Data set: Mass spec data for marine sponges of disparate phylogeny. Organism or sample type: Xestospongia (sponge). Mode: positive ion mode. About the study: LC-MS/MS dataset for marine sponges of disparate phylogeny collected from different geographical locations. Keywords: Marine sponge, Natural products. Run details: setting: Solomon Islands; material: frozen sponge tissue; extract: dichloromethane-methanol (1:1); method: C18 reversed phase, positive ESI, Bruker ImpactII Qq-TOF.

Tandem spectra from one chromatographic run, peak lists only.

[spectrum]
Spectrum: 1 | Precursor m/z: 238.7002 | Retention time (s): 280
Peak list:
1. 96.0808 11
2. 110.0959 4
3. 122.0966 3
4. 136.1120 5
5. 150.1273 3
6. 151.1348 5
7. 152.1422 3
8. 164.1432 4
9. 200.1902 4
10. 208.1872 4
11. 222.1843 4
12. 228.2029 25
13. 229.1934 11
14. 236.2006 100

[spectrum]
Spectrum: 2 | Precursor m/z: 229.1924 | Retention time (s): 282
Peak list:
1. 96.0811 3
2. 110.0957 1
3. 201.1798 2
4. 208.1875 2
5. 222.1853 5
6. 223.1928 3
7. 229.1928 100

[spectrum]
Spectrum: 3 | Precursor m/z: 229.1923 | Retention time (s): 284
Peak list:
1. 96.0811 3
2. 110.0968 1
3. 201.1808 1
4. 208.1866 1
5. 222.1854 4
6. 223.1931 2
7. 229.1928 100

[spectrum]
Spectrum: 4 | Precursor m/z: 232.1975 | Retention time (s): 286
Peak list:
1. 96.0809 23
2. 208.1880 12
3. 222.1854 60
4. 223.1925 75
5. 230.1977 100
6. 232.1977 48

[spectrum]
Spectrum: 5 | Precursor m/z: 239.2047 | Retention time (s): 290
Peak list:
1. 81.0702 2
2. 96.0810 5
3. 110.0964 2
4. 136.1119 2
5. 209.1897 2
6. 222.1848 4
7. 223.1928 8
8. 228.2027 4
9. 229.1929 13
10. 230.1995 3
11. 231.1909 2
12. 236.2009 13
13. 237.2054 100
14. 239.2028 3

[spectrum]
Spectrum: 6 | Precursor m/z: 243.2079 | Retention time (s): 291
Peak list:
1. 84.0801 2
2. 86.0965 3
3. 96.0809 10
4. 110.0961 4
5. 120.0813 2
6. 136.1114 2
7. 207.1802 6
8. 208.1887 2
9. 222.1855 3
10. 229.1931 18
11. 235.1930 36
12. 236.2006 100
13. 237.2052 4
14. 243.2081 16

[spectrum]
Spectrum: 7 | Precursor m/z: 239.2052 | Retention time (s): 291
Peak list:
1. 95.0852 2
2. 96.0807 9
3. 110.0972 2
4. 209.1908 3
5. 222.1845 5
6. 223.1921 10
7. 228.1860 2
8. 228.2044 4
9. 229.1929 19
10. 230.1995 4
11. 231.1901 3
12. 236.2008 13
13. 237.2050 100
14. 239.2045 4

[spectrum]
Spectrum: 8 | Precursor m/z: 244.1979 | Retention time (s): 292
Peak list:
1. 86.0955 2
2. 96.0807 7
3. 120.0808 2
4. 136.1118 3
5. 200.1714 2
6. 207.1800 4
7. 222.1852 3
8. 229.1928 13
9. 231.1904 2
10. 235.1929 24
11. 236.2009 72
12. 237.2030 4
13. 242.1996 7
14. 244.1983 100

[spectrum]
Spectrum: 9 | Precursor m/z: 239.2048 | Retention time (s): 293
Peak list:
1. 93.0698 2
2. 96.0811 7
3. 110.0964 3
4. 208.1868 2
5. 209.1918 2
6. 222.1853 5
7. 223.1928 12
8. 228.2038 2
9. 229.1926 12
10. 230.1997 4
11. 231.1913 3
12. 236.2006 17
13. 237.2045 100
14. 239.2030 3

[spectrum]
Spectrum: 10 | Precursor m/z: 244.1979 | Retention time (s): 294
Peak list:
1. 96.0809 11
2. 110.0958 3
3. 122.0963 3
4. 207.1796 5
5. 208.1866 3
6. 222.1850 4
7. 229.1931 18
8. 231.1901 5
9. 235.1930 26
10. 236.2006 85
11. 237.2041 5
12. 238.1984 5
13. 242.2008 13
14. 244.1982 100

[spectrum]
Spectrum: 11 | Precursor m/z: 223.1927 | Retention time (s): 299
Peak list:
1. 96.0814 5
2. 110.0961 2
3. 215.1950 3
4. 223.1926 100

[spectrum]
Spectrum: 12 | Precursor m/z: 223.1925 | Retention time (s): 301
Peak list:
1. 96.0805 5
2. 215.1958 4
3. 223.1927 100

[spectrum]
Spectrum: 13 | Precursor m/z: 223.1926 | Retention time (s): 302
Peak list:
1. 96.0807 4
2. 110.0968 2
3. 122.0958 1
4. 210.1850 2
5. 214.1878 1
6. 215.1949 3
7. 223.1926 100

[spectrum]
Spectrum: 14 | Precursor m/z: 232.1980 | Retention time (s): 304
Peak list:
1. 70.0654 2
2. 81.0697 2
3. 84.0802 2
4. 95.0852 2
5. 96.0806 12
6. 110.0968 4
7. 164.1429 2
8. 206.1903 3
9. 208.1873 7
10. 222.1853 19
11. 223.1927 100
12. 224.1977 8
13. 230.2001 30
14. 232.1983 36

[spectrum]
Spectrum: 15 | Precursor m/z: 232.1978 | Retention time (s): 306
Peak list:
1. 96.0808 15
2. 110.0966 3
3. 136.1118 2
4. 164.1431 2
5. 194.1904 2
6. 206.1907 5
7. 208.1881 5
8. 209.1767 2
9. 210.1851 3
10. 222.1855 19
11. 223.1929 100
12. 224.1977 7
13. 230.2004 30
14. 232.1981 37

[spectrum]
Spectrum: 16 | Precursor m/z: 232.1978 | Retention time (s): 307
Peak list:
1. 81.0700 3
2. 84.0814 2
3. 96.0809 16
4. 110.0963 4
5. 122.0960 2
6. 178.1589 2
7. 206.1899 4
8. 208.1871 9
9. 210.1848 4
10. 222.1854 21
11. 223.1928 100
12. 224.1980 8
13. 230.2007 34
14. 232.1981 40

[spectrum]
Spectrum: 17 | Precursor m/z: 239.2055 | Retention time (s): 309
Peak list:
1. 95.0852 3
2. 96.0809 10
3. 110.0967 4
4. 206.1892 3
5. 208.1874 6
6. 222.1852 9
7. 223.1925 32
8. 228.2031 3
9. 229.1933 9
10. 230.2004 18
11. 231.1907 12
12. 236.2004 14
13. 237.2045 100
14. 239.2052 9

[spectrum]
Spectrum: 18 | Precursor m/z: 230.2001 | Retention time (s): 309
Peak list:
1. 81.0698 3
2. 93.0698 3
3. 95.0852 3
4. 96.0810 12
5. 110.0965 3
6. 138.1265 2
7. 206.1909 4
8. 208.1871 11
9. 210.1856 4
10. 222.1852 41
11. 223.1927 100
12. 224.1985 5
13. 228.1853 5
14. 230.2003 98

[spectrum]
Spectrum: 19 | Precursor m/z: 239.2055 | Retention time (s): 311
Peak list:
1. 96.0807 15
2. 110.0962 5
3. 206.1908 4
4. 208.1875 8
5. 209.1907 4
6. 222.1853 12
7. 223.1927 44
8. 224.1980 4
9. 229.1925 12
10. 230.2005 18
11. 231.1905 16
12. 236.2007 14
13. 237.2047 100
14. 239.2057 12

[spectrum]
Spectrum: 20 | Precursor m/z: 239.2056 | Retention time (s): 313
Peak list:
1. 96.0808 12
2. 110.0965 3
3. 206.1904 4
4. 208.1874 7
5. 222.1849 15
6. 223.1925 51
7. 224.1980 5
8. 228.2028 4
9. 229.1926 15
10. 230.2003 22
11. 231.1902 16
12. 236.2007 14
13. 237.2046 100
14. 239.2048 12

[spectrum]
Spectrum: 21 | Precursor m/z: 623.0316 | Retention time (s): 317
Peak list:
1. 86.0967 11
2. 289.9441 12
3. 331.9536 17
4. 351.9601 13
5. 393.9708 34
6. 413.9781 16
7. 415.9725 25
8. 455.9874 21
9. 475.9940 28
10. 477.9896 39
11. 540.0057 85
12. 541.0085 13
13. 558.0170 36
14. 623.0331 100

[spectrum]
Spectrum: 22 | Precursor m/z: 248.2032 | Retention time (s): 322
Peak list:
1. 96.0806 21
2. 194.1723 8
3. 206.1906 9
4. 208.1877 23
5. 210.1855 5
6. 222.1852 22
7. 230.2004 75
8. 231.1904 100
9. 232.1941 7
10. 236.2006 8
11. 237.2081 100
12. 238.1996 19
13. 246.2129 51
14. 248.2015 17

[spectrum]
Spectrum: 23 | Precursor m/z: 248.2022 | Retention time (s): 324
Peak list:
1. 96.0809 13
2. 206.1900 3
3. 208.1875 8
4. 215.1949 3
5. 220.2055 3
6. 222.1853 6
7. 229.1933 3
8. 230.2006 33
9. 231.1904 28
10. 236.2008 7
11. 237.2083 100
12. 238.2006 13
13. 246.2128 46
14. 248.2012 5

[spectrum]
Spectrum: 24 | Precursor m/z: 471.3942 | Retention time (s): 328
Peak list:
1. 70.0652 8
2. 86.0965 17
3. 120.0803 5
4. 229.1544 5
5. 234.1849 8
6. 236.2010 13
7. 471.3942 100

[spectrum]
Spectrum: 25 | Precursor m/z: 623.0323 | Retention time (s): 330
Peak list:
1. 289.9424 10
2. 331.9528 16
3. 351.9603 15
4. 393.9705 34
5. 413.9767 17
6. 415.9740 17
7. 455.9876 26
8. 475.9937 25
9. 477.9900 37
10. 503.4211 9
11. 540.0061 75
12. 558.0168 27
13. 623.0327 100

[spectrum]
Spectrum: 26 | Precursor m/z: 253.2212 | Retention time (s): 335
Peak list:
1. 96.0809 6
2. 110.0962 2
3. 215.1954 3
4. 220.2058 2
5. 224.2017 3
6. 229.1929 2
7. 236.2007 13
8. 237.2083 100
9. 238.2012 9
10. 243.2083 11
11. 244.2151 3
12. 245.2066 3
13. 251.2062 4
14. 253.2209 9

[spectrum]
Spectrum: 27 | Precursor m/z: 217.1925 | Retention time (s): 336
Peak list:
1. 96.0807 5
2. 217.1930 100

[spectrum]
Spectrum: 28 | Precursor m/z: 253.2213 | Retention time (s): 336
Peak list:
1. 96.0809 7
2. 110.0962 2
3. 208.2059 2
4. 215.1956 3
5. 220.2063 2
6. 224.2011 4
7. 236.2006 11
8. 237.2083 100
9. 238.2007 11
10. 243.2089 10
11. 244.2151 4
12. 245.2063 2
13. 251.2065 3
14. 253.2208 9

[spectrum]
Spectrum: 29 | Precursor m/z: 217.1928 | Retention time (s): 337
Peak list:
1. 96.0804 7
2. 217.1928 100

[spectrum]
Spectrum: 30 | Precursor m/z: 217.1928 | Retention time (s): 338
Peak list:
1. 96.0804 6
2. 217.1930 100

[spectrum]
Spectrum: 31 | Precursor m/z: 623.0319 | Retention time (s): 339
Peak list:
1. 331.9534 14
2. 351.9604 12
3. 393.9703 28
4. 413.9757 18
5. 415.9727 18
6. 455.9873 19
7. 473.4102 14
8. 474.4129 18
9. 475.9930 28
10. 477.9895 32
11. 540.0063 82
12. 541.0087 12
13. 558.0179 30
14. 623.0314 100

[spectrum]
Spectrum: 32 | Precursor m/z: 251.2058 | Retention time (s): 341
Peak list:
1. 96.0809 6
2. 110.0966 2
3. 208.1689 2
4. 208.2054 2
5. 215.1957 2
6. 220.2057 2
7. 224.2015 3
8. 236.2009 14
9. 237.2084 100
10. 238.2051 3
11. 243.2083 12
12. 244.2160 11
13. 245.2064 4
14. 251.2057 6

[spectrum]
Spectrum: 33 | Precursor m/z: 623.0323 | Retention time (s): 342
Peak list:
1. 331.9552 18
2. 351.9597 12
3. 393.9707 31
4. 413.2742 12
5. 413.9771 17
6. 415.9721 15
7. 455.9879 19
8. 473.4100 33
9. 474.4130 50
10. 475.9954 28
11. 477.9888 37
12. 540.0057 83
13. 558.0167 30
14. 623.0326 100

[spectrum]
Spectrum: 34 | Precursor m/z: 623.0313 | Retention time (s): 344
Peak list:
1. 331.9539 14
2. 393.9720 24
3. 413.9770 21
4. 415.9721 16
5. 455.9872 20
6. 473.4097 31
7. 474.4140 38
8. 475.3904 10
9. 475.9945 26
10. 477.9900 33
11. 540.0066 70
12. 541.0100 11
13. 558.0181 27
14. 623.0320 100

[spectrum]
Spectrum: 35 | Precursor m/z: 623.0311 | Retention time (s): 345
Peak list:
1. 289.9432 12
2. 331.9552 13
3. 393.9714 29
4. 413.9771 16
5. 415.9723 13
6. 455.9873 23
7. 473.4102 30
8. 474.4137 43
9. 475.3910 17
10. 475.9932 28
11. 477.9893 41
12. 540.0068 78
13. 558.0180 26
14. 623.0329 100

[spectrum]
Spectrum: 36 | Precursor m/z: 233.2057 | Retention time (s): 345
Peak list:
1. 81.0697 2
2. 95.0853 3
3. 96.0809 10
4. 110.0964 4
5. 166.1590 3
6. 180.1750 2
7. 206.1902 4
8. 208.1876 15
9. 222.1853 36
10. 223.1910 6
11. 224.2003 3
12. 230.2003 4
13. 231.1908 100
14. 233.2067 4

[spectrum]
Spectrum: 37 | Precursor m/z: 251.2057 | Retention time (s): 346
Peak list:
1. 96.0808 17
2. 215.1957 8
3. 220.2055 8
4. 229.1932 7
5. 235.1941 7
6. 236.2006 24
7. 237.2085 100
8. 238.1985 31
9. 242.2016 7
10. 243.2080 36
11. 244.2157 86
12. 245.2072 13
13. 249.2088 5
14. 251.2065 44

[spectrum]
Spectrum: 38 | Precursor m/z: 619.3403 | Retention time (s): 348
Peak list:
1. 331.9536 6
2. 351.9615 4
3. 393.9707 11
4. 413.9781 8
5. 415.9732 7
6. 455.9882 10
7. 473.4099 100
8. 474.4137 31
9. 475.4169 7
10. 475.9944 9
11. 477.9897 16
12. 540.0065 31
13. 558.0172 11
14. 619.3412 11

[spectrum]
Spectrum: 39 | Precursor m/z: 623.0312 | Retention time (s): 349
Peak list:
1. 331.9525 17
2. 351.9604 16
3. 393.9706 30
4. 413.9768 18
5. 415.9737 13
6. 455.9880 26
7. 473.4101 37
8. 474.4127 54
9. 475.4168 13
10. 475.9941 29
11. 477.9899 31
12. 540.0065 79
13. 558.0166 29
14. 623.0327 100

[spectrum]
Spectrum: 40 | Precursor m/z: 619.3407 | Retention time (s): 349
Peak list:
1. 331.9540 7
2. 351.9599 7
3. 393.9709 10
4. 413.9769 6
5. 415.9729 6
6. 455.9877 9
7. 473.4103 100
8. 474.4140 38
9. 475.4181 8
10. 475.9924 10
11. 477.9898 17
12. 540.0068 31
13. 558.0176 11
14. 619.3411 14

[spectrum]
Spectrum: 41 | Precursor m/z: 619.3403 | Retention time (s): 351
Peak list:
1. 331.9532 12
2. 351.9607 5
3. 393.9705 13
4. 413.9762 7
5. 415.9729 6
6. 455.9867 13
7. 473.4100 100
8. 474.4131 34
9. 475.4189 6
10. 475.9942 10
11. 477.9900 16
12. 540.0059 34
13. 558.0168 12
14. 619.3410 13

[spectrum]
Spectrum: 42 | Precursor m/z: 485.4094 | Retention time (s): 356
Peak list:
1. 86.0965 9
2. 236.2001 13
3. 248.2010 11
4. 250.2159 11
5. 447.3945 14
6. 471.3953 16
7. 485.4103 100

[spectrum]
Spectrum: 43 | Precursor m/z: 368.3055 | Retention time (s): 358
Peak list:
1. 180.1745 4
2. 182.1902 100
3. 183.1936 13
4. 368.3058 24

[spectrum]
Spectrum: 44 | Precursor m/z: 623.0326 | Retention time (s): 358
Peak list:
1. 269.9367 10
2. 331.9538 17
3. 351.9604 11
4. 393.9709 28
5. 413.9771 18
6. 415.9728 13
7. 455.9882 21
8. 473.4109 29
9. 474.4140 34
10. 475.9939 26
11. 477.9899 39
12. 540.0065 79
13. 558.0178 26
14. 623.0330 100

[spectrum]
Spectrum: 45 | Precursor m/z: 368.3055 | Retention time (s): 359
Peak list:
1. 180.1744 3
2. 182.1900 100
3. 183.1934 13
4. 368.3058 23

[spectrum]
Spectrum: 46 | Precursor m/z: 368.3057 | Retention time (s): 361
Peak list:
1. 180.1739 2
2. 182.1901 100
3. 183.1938 12
4. 368.3058 26

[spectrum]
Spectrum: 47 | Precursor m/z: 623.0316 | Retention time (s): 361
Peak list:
1. 289.9434 11
2. 331.9537 15
3. 351.9595 14
4. 393.9704 29
5. 413.9763 19
6. 415.9729 14
7. 455.9869 25
8. 473.4098 38
9. 474.4128 55
10. 475.9942 23
11. 477.9899 45
12. 540.0060 81
13. 558.0165 31
14. 623.0317 100

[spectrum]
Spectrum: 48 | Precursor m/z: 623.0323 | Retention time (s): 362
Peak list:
1. 289.9429 11
2. 331.9536 16
3. 393.9712 24
4. 413.9763 18
5. 415.9731 13
6. 455.9885 26
7. 473.4107 44
8. 474.4140 52
9. 475.4162 11
10. 475.9934 29
11. 477.9898 38
12. 540.0063 82
13. 558.0161 27
14. 623.0323 100

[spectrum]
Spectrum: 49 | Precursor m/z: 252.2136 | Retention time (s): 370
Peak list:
1. 96.0808 7
2. 229.2112 5
3. 236.2005 8
4. 237.2086 35
5. 242.2016 6
6. 243.2088 20
7. 244.2164 25
8. 245.2063 4
9. 250.2161 24
10. 252.2139 100

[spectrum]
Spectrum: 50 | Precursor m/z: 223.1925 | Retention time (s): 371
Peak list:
1. 93.0576 4
2. 96.0808 6
3. 106.0656 4
4. 132.0804 4
5. 208.2059 5
6. 209.1960 3
7. 210.1848 3
8. 216.2037 9
9. 223.1925 100

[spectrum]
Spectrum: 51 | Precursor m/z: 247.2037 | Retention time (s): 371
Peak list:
1. 95.0856 3
2. 96.0809 8
3. 194.1899 6
4. 208.1877 3
5. 208.2053 6
6. 215.1952 3
7. 220.2054 3
8. 222.2035 10
9. 229.1928 4
10. 236.2010 32
11. 237.2088 12
12. 238.1990 5
13. 245.2065 100
14. 247.2037 30

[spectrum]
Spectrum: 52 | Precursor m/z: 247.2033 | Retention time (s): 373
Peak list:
1. 95.0854 3
2. 96.0811 8
3. 194.1902 10
4. 208.2063 8
5. 215.1949 5
6. 222.2036 12
7. 224.2010 3
8. 229.1934 6
9. 230.1989 3
10. 236.2012 31
11. 237.2080 10
12. 238.1987 9
13. 245.2066 100
14. 247.2036 45

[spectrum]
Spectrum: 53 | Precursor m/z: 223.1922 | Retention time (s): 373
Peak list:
1. 92.0493 5
2. 93.0568 7
3. 96.0810 5
4. 106.0650 7
5. 132.0805 5
6. 216.2039 5
7. 223.1922 100

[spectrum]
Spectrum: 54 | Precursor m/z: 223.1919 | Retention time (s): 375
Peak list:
1. 92.0500 4
2. 93.0570 5
3. 96.0809 7
4. 106.0650 6
5. 132.0806 6
6. 223.1923 100

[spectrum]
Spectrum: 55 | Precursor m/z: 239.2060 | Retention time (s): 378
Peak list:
1. 81.0701 4
2. 95.0856 4
3. 96.0809 15
4. 110.0967 4
5. 194.1904 12
6. 196.1696 5
7. 202.1878 5
8. 210.1854 9
9. 216.2032 16
10. 222.1855 5
11. 222.2218 8
12. 230.2007 36
13. 237.2084 91
14. 239.2062 100

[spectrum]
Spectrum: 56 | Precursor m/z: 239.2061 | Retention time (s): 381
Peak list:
1. 81.0701 3
2. 95.0859 3
3. 96.0808 11
4. 110.0967 3
5. 194.1904 8
6. 196.1699 4
7. 202.1880 4
8. 210.1857 5
9. 216.2032 15
10. 222.1852 4
11. 222.2218 5
12. 230.2005 35
13. 237.2084 100
14. 239.2063 98

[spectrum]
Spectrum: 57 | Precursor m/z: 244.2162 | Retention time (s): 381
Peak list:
1. 70.0652 4
2. 95.0857 4
3. 96.0809 17
4. 110.0966 4
5. 196.1696 9
6. 208.2060 14
7. 209.1959 10
8. 220.2061 7
9. 222.2216 12
10. 223.2112 42
11. 224.2011 10
12. 237.2086 100
13. 238.2131 5
14. 244.2164 48

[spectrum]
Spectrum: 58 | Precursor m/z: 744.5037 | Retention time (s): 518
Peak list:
1. 74.0603 7
2. 119.0856 3
3. 294.2784 8
4. 312.2900 11
5. 328.2848 43
6. 329.2888 10
7. 330.3005 100
8. 331.3040 21
9. 332.3105 4

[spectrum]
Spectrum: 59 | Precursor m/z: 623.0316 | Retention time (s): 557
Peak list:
1. 125.9911 12
2. 230.1902 18
3. 331.9536 17
4. 351.9590 12
5. 393.9703 27
6. 413.9777 18
7. 415.9721 17
8. 455.9882 23
9. 475.9934 23
10. 477.9890 33
11. 540.0065 76
12. 541.0099 11
13. 558.0176 32
14. 623.0329 100

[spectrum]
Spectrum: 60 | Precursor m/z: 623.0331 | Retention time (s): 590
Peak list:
1. 331.9540 16
2. 393.9715 24
3. 413.9760 15
4. 415.9727 19
5. 455.9883 22
6. 475.9944 26
7. 477.9891 33
8. 540.0060 73
9. 541.0107 12
10. 558.0187 31
11. 623.0318 100

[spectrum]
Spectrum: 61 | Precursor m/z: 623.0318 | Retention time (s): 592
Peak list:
1. 125.9919 11
2. 230.1907 11
3. 289.9437 12
4. 331.9540 19
5. 351.9586 11
6. 393.9702 29
7. 413.9774 16
8. 415.9722 15
9. 455.9866 24
10. 475.9932 20
11. 477.9905 36
12. 540.0067 76
13. 558.0165 29
14. 623.0326 100

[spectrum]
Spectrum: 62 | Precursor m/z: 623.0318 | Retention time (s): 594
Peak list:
1. 289.9418 11
2. 331.9533 16
3. 393.9713 27
4. 413.9774 20
5. 415.9733 19
6. 455.9874 26
7. 475.9930 28
8. 477.9889 39
9. 540.0068 81
10. 558.0179 25
11. 623.0325 100

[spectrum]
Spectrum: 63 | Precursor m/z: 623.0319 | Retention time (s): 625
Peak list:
1. 289.9445 9
2. 331.9539 17
3. 351.9612 12
4. 393.9714 28
5. 413.9768 23
6. 415.9720 18
7. 455.9885 21
8. 475.9929 27
9. 477.9893 34
10. 540.0059 70
11. 558.0149 31
12. 623.0323 100

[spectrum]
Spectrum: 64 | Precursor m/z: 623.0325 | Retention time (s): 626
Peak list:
1. 230.1893 13
2. 289.9442 16
3. 331.9532 15
4. 351.9615 14
5. 393.9697 31
6. 413.9767 14
7. 415.9731 14
8. 455.9885 24
9. 475.9925 23
10. 477.9897 34
11. 540.0071 74
12. 541.0087 11
13. 558.0167 34
14. 623.0328 100

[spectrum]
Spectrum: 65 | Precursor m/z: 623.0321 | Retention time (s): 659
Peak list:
1. 230.1913 13
2. 289.9432 14
3. 331.9531 16
4. 393.9709 32
5. 413.9781 20
6. 415.9740 19
7. 455.9888 26
8. 457.9849 12
9. 475.9950 28
10. 477.9894 36
11. 540.0063 84
12. 558.0168 35
13. 623.0323 100

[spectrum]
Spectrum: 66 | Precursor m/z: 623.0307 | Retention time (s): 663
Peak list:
1. 230.1900 15
2. 331.9533 17
3. 351.9592 16
4. 393.9713 34
5. 413.9755 15
6. 415.9727 16
7. 455.9857 26
8. 475.9930 33
9. 477.9885 40
10. 540.0054 87
11. 558.0149 41
12. 623.0311 100

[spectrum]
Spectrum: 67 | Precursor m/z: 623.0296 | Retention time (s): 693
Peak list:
1. 230.1901 25
2. 331.9536 19
3. 351.9584 17
4. 393.9700 25
5. 413.9760 20
6. 415.9724 21
7. 455.9880 26
8. 475.9942 25
9. 477.9899 33
10. 540.0066 84
11. 558.0178 24
12. 623.0328 100

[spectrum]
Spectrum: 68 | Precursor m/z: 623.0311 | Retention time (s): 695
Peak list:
1. 230.1901 24
2. 331.9528 22
3. 393.9697 31
4. 413.9778 23
5. 415.9716 18
6. 455.9874 32
7. 475.9933 21
8. 477.9892 44
9. 540.0056 86
10. 558.0146 32
11. 623.0321 100

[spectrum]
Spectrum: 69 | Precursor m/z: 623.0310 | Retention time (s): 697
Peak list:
1. 230.1902 28
2. 393.9704 39
3. 413.9761 18
4. 415.9708 20
5. 455.9860 25
6. 475.9938 32
7. 477.9892 38
8. 540.0060 82
9. 558.0167 29
10. 623.0323 100

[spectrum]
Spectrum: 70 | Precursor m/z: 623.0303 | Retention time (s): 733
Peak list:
1. 230.1908 27
2. 331.9529 20
3. 393.9701 26
4. 413.9754 22
5. 415.9734 19
6. 455.9867 19
7. 475.9935 30
8. 477.9886 34
9. 540.0063 85
10. 558.0161 34
11. 623.0337 100

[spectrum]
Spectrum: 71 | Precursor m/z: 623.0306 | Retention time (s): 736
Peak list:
1. 393.9704 31
2. 413.9772 30
3. 455.9871 28
4. 475.9931 33
5. 477.9888 45
6. 540.0074 89
7. 558.0171 37
8. 623.0326 100

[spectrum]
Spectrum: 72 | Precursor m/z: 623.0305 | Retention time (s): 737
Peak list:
1. 230.1904 24
2. 331.9527 18
3. 393.9716 28
4. 415.9721 25
5. 455.9886 30
6. 475.9937 30
7. 477.9904 37
8. 540.0063 81
9. 558.0181 30
10. 623.0323 100

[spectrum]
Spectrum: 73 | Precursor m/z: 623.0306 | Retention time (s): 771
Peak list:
1. 230.1910 25
2. 331.9533 24
3. 393.9740 25
4. 415.9732 23
5. 475.9961 38
6. 477.9906 39
7. 540.0060 84
8. 558.0196 26
9. 623.0338 100

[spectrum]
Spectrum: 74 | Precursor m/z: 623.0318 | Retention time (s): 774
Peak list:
1. 230.1915 24
2. 393.9695 25
3. 455.9862 22
4. 477.9895 33
5. 540.0070 64
6. 558.0165 27
7. 623.0334 100

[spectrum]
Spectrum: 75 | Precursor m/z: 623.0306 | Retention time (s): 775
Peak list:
1. 106.0494 23
2. 230.1902 31
3. 393.9719 32
4. 455.9879 23
5. 475.9947 28
6. 477.9910 36
7. 540.0063 86
8. 623.0337 100

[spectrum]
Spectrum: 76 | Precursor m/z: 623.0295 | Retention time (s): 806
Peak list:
1. 106.0500 29
2. 230.1898 27
3. 331.9538 28
4. 393.9710 28
5. 475.9943 27
6. 477.9900 36
7. 540.0070 85
8. 558.0150 31
9. 623.0322 100

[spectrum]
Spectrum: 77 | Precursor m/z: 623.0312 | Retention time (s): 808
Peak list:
1. 230.1896 32
2. 393.9709 38
3. 475.9942 32
4. 477.9900 48
5. 540.0055 78
6. 558.0198 33
7. 623.0320 100

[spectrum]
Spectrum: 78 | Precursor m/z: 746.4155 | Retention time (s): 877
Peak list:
1. 83.0494 5
2. 86.0967 4
3. 184.0733 100
4. 185.0765 5
5. 189.0308 7
6. 241.0629 9
7. 245.0940 16
8. 401.2092 24
9. 402.2118 4
10. 701.3580 11
11. 702.3607 3
12. 746.4150 6

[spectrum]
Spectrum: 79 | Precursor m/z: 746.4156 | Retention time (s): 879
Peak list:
1. 124.9997 3
2. 184.0732 100
3. 185.0769 6
4. 189.0305 6
5. 241.0624 8
6. 245.0937 16
7. 401.2088 20
8. 402.2118 5
9. 701.3588 12
10. 702.3605 5
11. 746.4171 6

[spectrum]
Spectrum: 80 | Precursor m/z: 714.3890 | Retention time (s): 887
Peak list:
1. 83.0492 15
2. 181.0256 32
3. 245.0943 14
4. 283.1090 17
5. 313.1204 40
6. 369.1828 100
7. 370.1861 22
8. 557.2070 24
9. 558.2103 8
10. 613.2693 32
11. 614.2732 10
12. 669.3320 50
13. 670.3353 16
14. 714.3890 95

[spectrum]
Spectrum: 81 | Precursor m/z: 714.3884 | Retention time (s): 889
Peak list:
1. 83.0493 13
2. 181.0259 31
3. 245.0936 12
4. 283.1092 16
5. 313.1207 36
6. 314.1241 7
7. 369.1826 97
8. 370.1865 20
9. 557.2076 23
10. 613.2693 34
11. 614.2748 13
12. 669.3322 51
13. 670.3345 18
14. 714.3900 100

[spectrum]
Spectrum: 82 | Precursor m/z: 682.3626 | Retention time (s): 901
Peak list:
1. 337.0244 8
2. 393.0865 12
3. 525.1812 11
4. 526.1843 4
5. 581.2445 26
6. 582.2476 7
7. 637.3060 17
8. 638.3108 7
9. 682.3637 100

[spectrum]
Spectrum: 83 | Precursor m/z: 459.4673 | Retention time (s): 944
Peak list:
1. 230.1911 5
2. 398.3434 10
3. 457.4510 7
4. 459.4681 100

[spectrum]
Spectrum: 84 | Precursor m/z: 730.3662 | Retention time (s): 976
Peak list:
1. 109.1013 4
2. 184.0731 100
3. 197.0029 6
4. 329.0970 6
5. 385.1594 20
6. 730.3665 14

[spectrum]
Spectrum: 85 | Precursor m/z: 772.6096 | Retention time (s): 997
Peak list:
1. 184.0734 100
2. 185.0758 4
3. 323.2730 7
4. 772.6097 31

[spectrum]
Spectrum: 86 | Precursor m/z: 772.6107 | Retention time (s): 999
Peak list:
1. 111.1176 4
2. 184.0735 100
3. 185.0768 6
4. 323.2735 8
5. 772.6088 35

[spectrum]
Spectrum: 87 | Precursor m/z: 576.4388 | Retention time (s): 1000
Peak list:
1. 98.9843 8
2. 109.1012 4
3. 142.0263 5
4. 155.0102 9
5. 173.0208 5
6. 404.4252 39
7. 405.4283 14
8. 422.4365 12
9. 535.4095 9
10. 560.4435 6
11. 576.4388 100

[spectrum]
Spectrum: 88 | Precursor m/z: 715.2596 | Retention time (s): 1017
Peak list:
1. 168.0787 5
2. 184.0728 22
3. 715.2577 100

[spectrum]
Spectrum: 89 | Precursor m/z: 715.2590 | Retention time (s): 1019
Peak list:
1. 168.0780 3
2. 184.0731 19
3. 715.2587 100

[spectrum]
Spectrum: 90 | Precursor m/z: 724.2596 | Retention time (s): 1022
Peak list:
1. 184.0729 23
2. 667.2007 11
3. 668.2034 5
4. 669.1998 5
5. 683.2324 100
6. 684.2358 37
7. 685.2322 43
8. 686.2336 13
9. 720.5864 5
10. 724.2601 23

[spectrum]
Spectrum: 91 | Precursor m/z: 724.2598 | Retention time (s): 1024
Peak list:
1. 184.0738 24
2. 415.1099 5
3. 667.2016 11
4. 683.2322 100
5. 684.2363 34
6. 685.2316 44
7. 686.2350 15
8. 720.5906 5
9. 721.5933 4
10. 724.2587 22
